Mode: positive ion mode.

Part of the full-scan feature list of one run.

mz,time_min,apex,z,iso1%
550.536,14.83,1.9e1,-,-
624.641,14.83,1.7e1,-,-
302.977,14.83,1.6e1,-,-
165.991,14.83,1.6e1,-,-
632.620,14.83,1.3e1,-,-
485.301,14.83,9.7e0,-,-
618.591,14.84,1.9e1,-,-
510.509,14.84,1.8e1,-,-
466.439,14.84,1.3e1,-,-
897.443,14.84,1.1e1,-,-
483.477,14.84,9.3e0,-,-
536.523,14.85,1.9e1,-,-
648.645,14.85,1.7e1,-,-
494.472,14.85,1.6e1,-,-
593.568,14.85,1.4e1,-,-
631.584,14.85,1.0e1,-,-
144.985,14.86,2.6e1,-,-
580.575,14.86,2.5e1,-,-
524.510,14.86,2.0e1,-,-
620.609,14.86,1.8e1,-,-
526.541,14.86,1.7e1,-,-
548.517,14.86,1.6e1,-,-
895.397,14.86,1.5e1,1,72
125.976,14.86,1.4e1,-,-
567.555,14.86,1.1e1,-,-
623.634,14.86,9.4e0,-,-
448.261,14.87,3.7e1,1,30
520.483,14.87,2.5e1,-,-
512.518,14.87,1.8e1,-,-
290.611,14.87,1.2e1,-,-
586.533,14.87,1.2e1,-,-
604.583,14.87,2.1e1,-,-
286.912,14.87,1.2e1,-,-
536.194,14.87,9.1e0,-,-
538.530,14.88,1.9e1,-,-
244.890,14.88,1.5e1,-,-
676.665,14.89,1.0e1,-,-
115.969,14.90,3.3e1,-,-
524.520,14.90,2.1e1,-,-
634.628,14.90,1.8e1,-,-
896.431,14.90,1.3e1,-,-
596.611,14.90,1.3e1,-,-
509.502,14.90,1.1e1,-,-
857.515,14.90,9.1e0,-,-
530.484,14.91,9.3e0,-,-
507.269,14.92,2.9e1,-,-
536.513,14.92,2.7e1,-,-
548.523,14.92,2.2e1,-,-
616.576,14.92,1.7e1,-,-
313.912,14.92,1.6e1,-,-
571.463,14.92,1.5e1,-,-
589.554,14.92,1.1e1,-,-
302.986,14.93,1.7e1,-,-
635.641,14.93,1.2e1,-,-
109.519,14.93,1.0e1,-,-
612.549,14.93,8.5e0,-,-
568.582,14.93,2.4e1,-,-
553.557,14.93,1.3e1,-,-
161.973,14.93,1.0e1,-,-
401.298,14.93,9.1e0,-,-
270.592,14.93,8.1e0,-,-
245.883,14.94,3.7e1,-,-
145.957,14.94,3.7e1,-,-
286.910,14.94,2.0e1,-,-
652.668,14.94,1.4e1,-,-
182.191,14.94,1.2e1,-,-
186.983,14.95,4.8e1,-,-
241.888,14.95,2.4e1,-,-
485.284,14.95,1.7e1,-,-
525.529,14.95,1.4e1,-,-
555.575,14.95,9.1e0,-,-
125.968,14.95,8.3e0,-,-
508.490,14.96,2.5e1,-,-
632.610,14.96,1.8e1,-,-
895.431,14.96,1.6e1,-,-
146.980,14.96,1.5e1,-,-
466.273,14.96,1.5e1,-,-
539.546,14.96,1.3e1,-,-
642.605,14.96,1.3e1,-,-
380.336,14.96,1.2e1,-,-
101.965,14.96,1.1e1,-,-
637.640,14.96,1.0e1,-,-
240.894,14.96,9.1e0,-,-
606.590,14.97,2.6e1,1,57
564.542,14.97,2.5e1,-,-
648.635,14.97,2.5e1,-,-
142.995,14.97,2.4e1,-,-
313.911,14.97,1.8e1,-,-
113.963,14.97,1.7e1,-,-
467.274,14.97,1.4e1,-,-
674.663,14.97,1.3e1,-,-
746.575,14.97,8.1e0,-,-
144.982,14.98,3.1e1,-,-
550.538,14.98,2.8e1,-,-
241.893,14.98,2.3e1,-,-
577.559,14.98,1.1e1,-,-
540.549,14.98,2.3e1,-,-
496.483,14.98,2.2e1,-,-
539.546,14.98,1.3e1,-,-
258.912,14.98,9.1e0,-,-
659.624,14.98,9.1e0,-,-
576.547,14.99,2.4e1,-,-
494.473,14.99,2.2e1,-,-
604.569,14.99,2.2e1,-,-
638.660,14.99,1.7e1,-,-
103.961,14.99,1.2e1,-,-
137.968,14.99,1.0e1,-,-
549.527,14.99,1.0e1,-,-
533.483,14.99,1.0e1,-,-
625.627,14.99,8.1e0,-,-
554.561,15.00,2.3e1,-,-
101.010,15.00,2.2e1,-,-
256.919,15.00,2.1e1,-,-
506.472,15.00,2.0e1,-,-
453.780,15.00,1.8e1,-,-
571.471,15.00,1.3e1,-,-
490.445,15.00,1.0e1,-,-
142.992,15.01,3.3e1,-,-
596.600,15.01,3.0e1,-,-
618.597,15.01,2.7e1,-,-
510.500,15.01,2.7e1,1,37
538.534,15.01,2.5e1,-,-
590.571,15.01,2.4e1,-,-
113.967,15.01,2.4e1,-,-
562.527,15.01,2.4e1,-,-
581.573,15.01,2.3e1,-,-
566.566,15.01,2.3e1,-,-
117.963,15.01,2.2e1,-,-
507.477,15.01,1.3e1,-,-
247.884,15.01,8.9e0,-,-
182.968,15.02,4.6e1,-,-
616.590,15.02,1.7e1,-,-
110.961,15.02,9.1e0,-,-
165.993,15.03,3.7e1,-,-
537.528,15.03,1.3e1,-,-
111.978,15.03,1.1e1,-,-
496.491,15.04,3.1e1,-,-
482.458,15.04,1.9e1,-,-
551.544,15.04,1.7e1,-,-
630.602,15.04,1.5e1,-,-
114.017,15.04,3.0e1,-,-
146.984,15.04,2.4e1,-,-
594.600,15.04,2.3e1,-,-
188.984,15.04,1.1e1,-,-
101.971,15.04,1.1e1,-,-
608.609,15.05,2.3e1,-,-
338.347,15.06,2.2e1,-,-
314.287,15.06,1.7e1,-,-
245.882,15.07,4.4e1,-,-
144.987,15.07,3.9e1,-,-
138.984,15.07,2.7e1,-,-
672.650,15.07,1.6e1,-,-
614.484,15.07,8.1e0,-,-
507.274,15.08,3.2e1,-,-
568.583,15.08,2.8e1,-,-
524.521,15.08,2.5e1,-,-
156.992,15.08,2.3e1,-,-
549.506,15.08,1.7e1,-,-
494.811,15.08,1.6e1,-,-
207.023,15.08,1.4e1,-,-
565.559,15.08,1.4e1,-,-
620.615,15.09,2.4e1,-,-
286.912,15.09,2.3e1,-,-
158.970,15.09,2.0e1,-,-
100.959,15.09,1.8e1,-,-
692.711,15.09,1.1e1,-,-
897.419,15.09,9.0e0,-,-
117.963,15.09,3.1e1,-,-
596.608,15.09,2.5e1,-,-
523.494,15.09,1.8e1,-,-
612.617,15.09,1.3e1,-,-
282.911,15.09,9.1e0,-,-
541.198,15.10,3.4e1,-,-
574.530,15.10,2.2e1,-,-
605.583,15.10,1.6e1,-,-
553.548,15.10,1.4e1,-,-
284.915,15.11,4.8e1,-,-
536.515,15.11,3.4e1,-,-
581.581,15.11,1.6e1,-,-
101.966,15.11,1.5e1,-,-
927.248,15.11,1.2e1,-,-
548.524,15.12,2.9e1,-,-
510.508,15.12,2.8e1,-,-
580.582,15.12,2.5e1,-,-
676.672,15.12,2.1e1,-,-
560.526,15.12,2.0e1,-,-
628.570,15.12,1.8e1,-,-
111.282,15.12,1.2e1,-,-
547.502,15.12,1.1e1,-,-
142.995,15.13,3.2e1,-,-
540.557,15.13,2.8e1,-,-
506.470,15.13,2.6e1,-,-
520.492,15.13,2.5e1,-,-
574.538,15.13,2.2e1,-,-
638.650,15.13,1.6e1,-,-
185.991,15.13,1.4e1,-,-
839.507,15.13,1.2e1,-,-
456.464,15.13,1.0e1,-,-
499.502,15.13,9.1e0,-,-
592.579,15.14,3.6e1,-,-
138.982,15.14,2.9e1,-,-
532.485,15.14,2.3e1,-,-
286.908,15.14,2.1e1,-,-
509.482,15.14,1.7e1,-,-
537.532,15.14,1.5e1,-,-
603.554,15.14,1.4e1,-,-
109.522,15.14,1.2e1,-,-
302.907,15.14,1.1e1,-,-
896.434,15.14,8.2e0,-,-
494.466,15.15,2.7e1,-,-
124.968,15.15,1.3e1,-,-
573.518,15.15,1.1e1,-,-
165.993,15.15,4.2e1,-,-
101.509,15.15,4.1e1,-,-
453.793,15.15,2.7e1,-,-
492.457,15.15,2.0e1,-,-
690.690,15.15,1.7e1,-,-
554.448,15.15,1.6e1,-,-
637.645,15.15,1.5e1,-,-
183.972,15.15,1.4e1,-,-
591.570,15.15,1.3e1,-,-
661.643,15.15,1.2e1,-,-
646.626,15.16,2.4e1,-,-
600.565,15.16,1.7e1,-,-
485.299,15.16,1.2e1,-,-
241.888,15.17,2.7e1,-,-
480.458,15.17,1.8e1,-,-
558.521,15.17,1.5e1,-,-
111.279,15.17,1.5e1,-,-
569.589,15.17,1.4e1,-,-
185.995,15.17,1.1e1,-,-
245.886,15.18,4.8e1,-,-
101.011,15.18,3.6e1,-,-
622.618,15.18,2.3e1,-,-
338.343,15.18,2.3e1,-,-
715.198,15.18,1.7e1,-,-
525.520,15.18,1.6e1,-,-
674.663,15.18,1.5e1,-,-
629.577,15.18,1.4e1,-,-
454.428,15.18,1.4e1,-,-
470.481,15.18,1.2e1,-,-
188.981,15.18,1.1e1,-,-
587.521,15.18,1.0e1,-,-
223.992,15.19,4.7e1,-,-
110.019,15.19,3.8e1,-,-
512.511,15.19,2.6e1,-,-
447.252,15.19,1.5e1,-,-
478.442,15.19,1.3e1,-,-
649.645,15.19,1.3e1,-,-
604.577,15.20,3.4e1,-,-
494.473,15.20,2.8e1,-,-
618.613,15.20,2.4e1,-,-
551.531,15.20,2.4e1,-,-
302.900,15.20,1.7e1,-,-
102.508,15.20,1.5e1,-,-
577.542,15.20,1.2e1,-,-
507.264,15.20,3.8e1,1,26
634.628,15.20,3.7e1,-,-
508.489,15.20,3.1e1,-,-
668.609,15.20,1.4e1,-,-
550.537,15.21,4.5e1,-,-
534.505,15.21,3.6e1,-,-
608.615,15.21,3.2e1,-,-
498.500,15.21,2.0e1,-,-
558.496,15.21,1.7e1,-,-
505.266,15.21,1.6e1,-,-
623.643,15.21,1.5e1,-,-
702.666,15.21,1.5e1,-,-
613.542,15.21,1.4e1,-,-
246.882,15.21,1.3e1,-,-
136.025,15.21,1.1e1,-,-
285.916,15.21,1.0e1,-,-
633.624,15.21,1.0e1,-,-
610.636,15.22,2.8e1,1,49
102.131,15.22,1.4e1,-,-
538.534,15.23,3.6e1,-,-
574.532,15.23,3.5e1,-,-
113.967,15.23,3.2e1,-,-
592.579,15.23,2.8e1,-,-
596.617,15.23,2.6e1,-,-
156.991,15.23,2.4e1,-,-
579.567,15.23,2.3e1,-,-
500.536,15.23,9.1e0,-,-
622.634,15.24,2.9e1,-,-
256.916,15.24,2.7e1,-,-
100.962,15.24,2.3e1,-,-
422.369,15.24,9.1e0,-,-
620.606,15.25,3.4e1,-,-
443.342,15.25,1.7e1,-,-
492.469,15.25,1.6e1,-,-
636.656,15.25,2.6e1,-,-
658.622,15.25,2.3e1,-,-
676.662,15.25,2.2e1,-,-
549.517,15.25,1.8e1,-,-
182.193,15.25,1.7e1,-,-
758.571,15.25,1.7e1,-,-
690.667,15.25,1.4e1,-,-
131.534,15.25,1.3e1,-,-
490.440,15.25,1.0e1,-,-
714.691,15.25,9.1e0,-,-
634.618,15.26,3.7e1,-,-
453.783,15.26,3.4e1,-,-
146.984,15.26,2.7e1,-,-
286.909,15.26,2.1e1,-,-
602.584,15.26,1.8e1,-,-
506.468,15.26,1.7e1,-,-
124.965,15.26,1.5e1,-,-
100.957,15.27,2.0e1,-,-
413.290,15.27,1.9e1,-,-
692.687,15.27,1.6e1,-,-
442.455,15.27,9.1e0,-,-
391.289,15.27,9.1e0,-,-
507.276,15.28,4.3e1,-,-
638.658,15.28,2.7e1,-,-
518.471,15.28,2.0e1,-,-
498.509,15.28,1.8e1,-,-
679.673,15.28,1.5e1,-,-
594.604,15.29,3.2e1,-,-
578.572,15.29,3.2e1,-,-
662.668,15.29,2.4e1,-,-
624.635,15.29,2.3e1,-,-
480.455,15.29,1.6e1,-,-
539.204,15.29,1.2e1,-,-
165.997,15.30,4.4e1,-,-
580.581,15.30,4.2e1,-,-
101.013,15.30,3.7e1,-,-
606.605,15.30,3.4e1,1,56
616.587,15.30,2.3e1,-,-
103.959,15.30,2.2e1,-,-
117.967,15.30,2.2e1,-,-
244.891,15.30,2.1e1,-,-
637.640,15.30,1.8e1,-,-
125.973,15.30,1.1e1,-,-
224.992,15.30,1.1e1,-,-
245.884,15.31,4.2e1,-,-
635.617,15.31,2.1e1,-,-
556.580,15.31,1.4e1,-,-
137.963,15.31,1.1e1,-,-
536.523,15.31,4.5e1,-,-
590.567,15.31,3.6e1,-,-
593.288,15.31,3.5e1,-,-
621.607,15.31,1.8e1,-,-
156.997,15.31,1.8e1,-,-
313.912,15.32,2.3e1,-,-
644.605,15.32,2.2e1,-,-
686.662,15.32,1.7e1,-,-
401.284,15.32,1.6e1,-,-
542.560,15.32,1.6e1,-,-
654.636,15.32,1.5e1,-,-
561.516,15.32,1.4e1,-,-
495.474,15.32,1.3e1,-,-
468.454,15.32,1.2e1,-,-
578.563,15.33,4.6e1,-,-
548.519,15.33,3.5e1,1,49
632.610,15.33,2.8e1,-,-
649.648,15.33,2.2e1,-,-
481.315,15.33,2.2e1,-,-
541.540,15.33,1.9e1,-,-
671.603,15.33,1.6e1,-,-
314.274,15.33,1.3e1,-,-
589.553,15.33,1.3e1,-,-
646.625,15.34,3.0e1,-,-
650.665,15.34,2.9e1,-,-
579.574,15.34,2.2e1,-,-
470.469,15.34,1.2e1,-,-
634.631,15.35,4.3e1,-,-
593.579,15.35,2.7e1,-,-
313.906,15.35,1.6e1,-,-
800.558,15.35,8.1e0,-,-
117.963,15.36,2.2e1,-,-
494.472,15.36,2.2e1,-,-
631.599,15.36,1.7e1,-,-
124.970,15.36,1.5e1,-,-
508.490,15.36,3.0e1,-,-
602.568,15.36,2.6e1,-,-
715.205,15.36,2.1e1,-,-
183.967,15.36,2.0e1,-,-
672.640,15.36,1.7e1,-,-
182.194,15.36,1.5e1,-,-
136.029,15.36,1.4e1,-,-
109.523,15.36,1.0e1,-,-
313.275,15.37,3.8e1,-,-
574.525,15.37,3.4e1,-,-
591.564,15.37,2.1e1,-,-
494.819,15.37,2.0e1,-,-
670.629,15.37,1.8e1,-,-
300.894,15.37,1.1e1,-,-
141.961,15.38,4.9e1,-,-
647.637,15.38,2.0e1,-,-
185.989,15.38,1.2e1,-,-
295.898,15.38,9.1e0,-,-
550.537,15.39,3.9e1,-,-
574.535,15.39,3.2e1,-,-
611.633,15.39,2.1e1,-,-
621.631,15.39,1.7e1,-,-
500.519,15.39,1.3e1,-,-
660.653,15.40,3.1e1,-,-
482.478,15.40,3.0e1,-,-
582.599,15.40,3.0e1,-,-
563.536,15.40,2.6e1,-,-
